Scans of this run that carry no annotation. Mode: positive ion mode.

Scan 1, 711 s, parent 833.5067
226.9525 = 999
362.9293 = 256
158.9641 = 248
294.9352 = 232
566.8850 = 204
833.5003 = 195
702.8788 = 180
498.9036 = 167
494.5630 = 152
731.3726 = 148
520.2762 = 145
634.8661 = 145
90.9763 = 132
431.9112 = 124
301.9512 = 122
587.4686 = 122
771.4826 = 119
515.2485 = 117

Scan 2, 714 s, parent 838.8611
226.9517 = 999
702.8663 = 445
430.9166 = 375
566.8854 = 269
294.9318 = 265
362.9270 = 225
158.9640 = 212
292.9648 = 189
558.1757 = 153
770.8803 = 142
733.3596 = 140
494.5682 = 134
115.1433 = 127
338.0149 = 127
291.1933 = 125
703.8638 = 121
545.4594 = 117
614.3874 = 115

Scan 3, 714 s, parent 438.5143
371.1553 = 999
242.0410 = 579
266.9899 = 533
434.7381 = 533
217.1088 = 522
242.2826 = 488
125.0541 = 465
369.0176 = 443
203.1190 = 431
214.2502 = 420
210.1335 = 409
338.0991 = 409
372.1823 = 409
374.1546 = 409
436.1936 = 307

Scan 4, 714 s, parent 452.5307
318.7792 = 999
413.2696 = 949
242.2888 = 888
450.3246 = 740
393.2204 = 728
111.0815 = 617
282.3191 = 617
227.9654 = 604
185.0733 = 592
300.3173 = 579
209.0358 = 555
190.9787 = 542
256.2642 = 542
385.1911 = 542
450.2951 = 542
254.2800 = 530
229.2714 = 506
240.2763 = 493

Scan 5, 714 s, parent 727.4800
685.4454 = 999
686.4357 = 938
620.3001 = 807
226.9543 = 634
498.8929 = 616
592.8104 = 530
129.9848 = 521
191.1053 = 478
641.4512 = 478
687.4521 = 469
724.7755 = 469
270.3107 = 460
336.4068 = 460
582.7644 = 460
387.1701 = 451
724.4486 = 434
252.8859 = 425
388.2831 = 408

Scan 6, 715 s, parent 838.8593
226.9514 = 999
566.8868 = 417
362.9274 = 364
702.8605 = 302
430.9169 = 229
634.8767 = 227
498.9035 = 165
704.8851 = 137
294.9339 = 114
333.1735 = 112
629.1020 = 108
232.9934 = 104
243.9450 = 102
165.1347 = 100
551.9963 = 100
680.0317 = 100
366.9013 = 98
532.8810 = 98

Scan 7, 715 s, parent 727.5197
685.4338 = 999
686.4431 = 543
226.9512 = 382
456.8420 = 299
221.1126 = 249
694.4682 = 249
456.3467 = 230
243.9462 = 216
305.1761 = 216
723.6302 = 212
725.5884 = 212
495.5741 = 207
723.4268 = 207
445.2965 = 203
725.7304 = 203
300.9768 = 198
447.9084 = 198
588.9215 = 198

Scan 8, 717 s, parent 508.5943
441.2965 = 999
506.5621 = 961
226.9500 = 912
439.1521 = 720
442.2972 = 437
284.2996 = 427
256.3007 = 413
505.4293 = 399
505.3253 = 389
371.1634 = 379
505.5270 = 336
265.9614 = 302
477.2786 = 288
311.1472 = 283
437.2390 = 274
129.9862 = 264
240.2707 = 264
505.7754 = 259

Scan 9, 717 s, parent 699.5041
226.9517 = 999
430.9170 = 689
158.9640 = 448
362.9262 = 342
566.8871 = 232
498.9087 = 121
499.8964 = 95
294.9386 = 92
493.1570 = 87
437.1868 = 84
695.4292 = 79
311.2941 = 75
420.8508 = 72
697.4517 = 70
213.1103 = 69
388.8607 = 69
421.8885 = 67
697.5880 = 67

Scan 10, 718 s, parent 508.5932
256.2611 = 999
256.3008 = 957
371.1575 = 776
226.9539 = 702
506.5257 = 638
506.3445 = 627
285.3122 = 606
438.2425 = 606
286.2933 = 585
441.2986 = 574
437.2461 = 531
469.3166 = 521
270.3219 = 510
470.3174 = 510
227.9452 = 478
258.2826 = 478
506.5723 = 478
157.0473 = 468

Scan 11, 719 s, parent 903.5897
226.9522 = 999
619.2859 = 339
634.8846 = 301
430.9156 = 208
292.9555 = 168
362.9270 = 164
702.8623 = 164
770.8452 = 145
498.9034 = 137
559.2803 = 137
244.1302 = 128
577.2527 = 128
529.2498 = 126
265.9645 = 122
321.8685 = 120
901.8150 = 120
294.9455 = 114
495.5634 = 114

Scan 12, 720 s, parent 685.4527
683.4349 = 999
226.9520 = 316
430.9166 = 228
362.9307 = 136
227.9582 = 122
235.1221 = 122
403.2618 = 120
620.5264 = 118
295.1840 = 115
596.9283 = 115
265.9608 = 113
595.8882 = 113
619.4942 = 113
200.9724 = 111
467.2447 = 111
107.0848 = 104
426.3028 = 104
294.9550 = 102

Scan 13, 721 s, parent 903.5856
226.9528 = 999
702.8636 = 310
362.9276 = 298
430.9112 = 296
770.8496 = 214
498.8982 = 151
634.8740 = 145
661.2961 = 135
575.2695 = 133
566.8981 = 128
294.9329 = 121
158.9647 = 112
292.9688 = 109
635.2877 = 99
901.6445 = 97
900.5541 = 94
189.0916 = 88
459.2300 = 88

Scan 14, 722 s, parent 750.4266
709.3832 = 999
711.3824 = 453
710.3881 = 376
712.3816 = 182
494.5687 = 83
713.3886 = 60
693.3578 = 59
746.8580 = 54
226.9496 = 49
747.8563 = 47
710.5509 = 45
566.9008 = 44
683.4416 = 41
696.4657 = 41
746.6964 = 34
748.8278 = 34
695.3645 = 33
697.3819 = 33

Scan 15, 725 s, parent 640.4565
283.2641 = 999
158.9660 = 608
216.9220 = 564
636.7101 = 550
637.9705 = 536
497.2839 = 434
638.4821 = 383
504.9442 = 369
333.9524 = 362
570.3143 = 362
371.1479 = 354
309.3249 = 347
353.2187 = 340
569.3000 = 340
602.6714 = 340
201.9529 = 333
296.8897 = 333
607.4000 = 326

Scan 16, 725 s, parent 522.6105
270.3141 = 999
520.5818 = 774
271.3133 = 582
480.5034 = 470
270.2771 = 443
388.8609 = 371
520.3204 = 357
483.3548 = 351
389.7837 = 344
183.0783 = 338
496.6594 = 338
426.1261 = 331
216.9287 = 324
284.2997 = 324
455.3110 = 324
520.6167 = 318
239.0415 = 311
520.5323 = 311

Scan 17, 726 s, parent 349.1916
347.1726 = 999
347.2531 = 848
218.1752 = 535
253.1585 = 535
217.1182 = 474
193.0891 = 454
271.1367 = 454
173.1143 = 434
211.0439 = 384

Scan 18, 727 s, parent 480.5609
441.2990 = 999
443.2466 = 793
442.0909 = 777
268.1305 = 745
210.1229 = 698
226.2628 = 666
477.3099 = 666
256.2653 = 650
312.3391 = 650
411.6990 = 650
427.9363 = 650
454.5557 = 650
477.4882 = 650
270.3108 = 634
283.1771 = 619
107.9724 = 587
393.1396 = 587
270.2857 = 571

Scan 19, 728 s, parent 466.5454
463.7728 = 999
362.9226 = 712
265.9610 = 610
463.3975 = 481
385.1721 = 472
464.4734 = 444
347.8297 = 426
386.9867 = 407
278.9422 = 398
464.2899 = 398
149.0252 = 389
202.0457 = 389
464.7780 = 379
381.1517 = 370
407.1990 = 370
329.1390 = 361
464.3920 = 352
410.8503 = 333

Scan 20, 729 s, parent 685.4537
683.5944 = 999
227.0069 = 339
159.0015 = 308
431.0162 = 229
664.6122 = 184
431.1958 = 182
666.6152 = 146
597.0460 = 143
275.1820 = 131
682.5845 = 131
347.3414 = 122
652.6642 = 122
485.0860 = 120
279.2550 = 117
653.6816 = 117
470.0454 = 115
107.9937 = 112
147.1000 = 112

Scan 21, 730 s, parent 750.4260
709.5521 = 999
711.5522 = 576
710.5566 = 358
712.5555 = 185
693.5187 = 46
713.5530 = 34
685.6031 = 31
653.4799 = 28
695.5186 = 24
227.0051 = 21
694.5137 = 18
748.0273 = 15
696.5157 = 15
683.6055 = 13
337.1928 = 13
711.7010 = 13
734.5493 = 13
748.6890 = 12

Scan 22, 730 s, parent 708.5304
495.3861 = 999
663.6136 = 525
664.6186 = 400
551.4617 = 366
496.3904 = 254
439.3111 = 219
607.5356 = 173
552.4611 = 125
608.5341 = 84
440.3089 = 61
705.5939 = 56
706.5927 = 50
575.2711 = 48
665.6186 = 43
289.1627 = 39
495.4792 = 39
553.4691 = 39
497.3936 = 37

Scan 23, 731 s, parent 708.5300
495.5032 = 999
663.7723 = 681
551.5912 = 470
664.7748 = 299
496.5068 = 267
439.4134 = 208
552.5948 = 192
607.6799 = 173
553.5981 = 96
440.4141 = 86
665.7757 = 80
497.5131 = 54
608.6810 = 53
383.3237 = 40
705.7690 = 27
227.0598 = 25
554.6245 = 19
666.7843 = 19

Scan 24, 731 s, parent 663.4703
495.5049 = 999
439.4092 = 685
363.1009 = 572
551.5953 = 528
227.0607 = 520
496.5069 = 430
383.3267 = 415
607.6783 = 370
608.6823 = 344
159.0387 = 340
384.3223 = 303
335.4085 = 299
552.6019 = 292
661.9327 = 262
431.1209 = 239
497.5079 = 239
440.4178 = 210
661.7569 = 210

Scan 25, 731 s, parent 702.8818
227.0585 = 999
431.1190 = 777
495.5051 = 594
663.7659 = 488
551.5870 = 364
289.2357 = 295
363.0989 = 262
439.4141 = 261
567.1586 = 242
345.3246 = 240
159.0427 = 224
147.1869 = 207
499.1347 = 190
383.3202 = 169
607.6802 = 152
699.3217 = 137
362.3085 = 135
417.3984 = 132

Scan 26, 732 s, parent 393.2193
227.0653 = 999
266.0775 = 356
322.3429 = 350
159.0382 = 344
296.0192 = 325
77.0968 = 280
335.3198 = 248
261.2675 = 235
257.2321 = 223
391.3841 = 223

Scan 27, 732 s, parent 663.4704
495.5020 = 999
439.4110 = 836
496.5060 = 314
383.3208 = 294
440.4207 = 289
552.5908 = 261
363.1003 = 222
608.6818 = 221
607.6890 = 187
551.5923 = 147
227.0605 = 121
159.0399 = 120
431.1189 = 117
327.2383 = 108
624.3029 = 94
497.5045 = 93
299.0786 = 88
592.6329 = 83

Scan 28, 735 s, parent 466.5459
227.0054 = 999
463.8959 = 959
363.0211 = 564
395.3314 = 554
266.0278 = 534
179.8285 = 524
130.0130 = 514
464.3495 = 475
271.2206 = 435
393.2958 = 425
404.0662 = 425
409.0951 = 425
401.2423 = 415
159.0007 = 386
464.4082 = 386
463.3952 = 287

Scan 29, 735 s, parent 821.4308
685.6053 = 999
686.6100 = 659
687.6139 = 174
157.1254 = 116
161.1509 = 116
163.1650 = 112
164.1810 = 111
431.0152 = 104
227.0090 = 101
363.0294 = 92
162.1658 = 81
488.4571 = 67
817.8273 = 65
421.2867 = 64
494.4522 = 64
798.5858 = 61
158.9998 = 60
479.4614 = 57

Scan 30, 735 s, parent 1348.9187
685.6061 = 999
686.6149 = 711
687.6138 = 121
1346.0691 = 50
448.0146 = 46
493.2491 = 45
613.2682 = 43
1330.4283 = 43
897.7937 = 39
567.0372 = 39
735.9432 = 39
159.0051 = 38
771.0469 = 38
997.6024 = 37
708.0367 = 36
726.6536 = 36
1039.2137 = 36
1009.1279 = 35

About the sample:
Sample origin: Cyanobacteria
Mass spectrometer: maXis
Preparation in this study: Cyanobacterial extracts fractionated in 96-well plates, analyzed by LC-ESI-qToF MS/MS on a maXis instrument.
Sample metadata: method: LC-ESI-qToF MS/MS, maXis
Dataset: Cyanobacteria
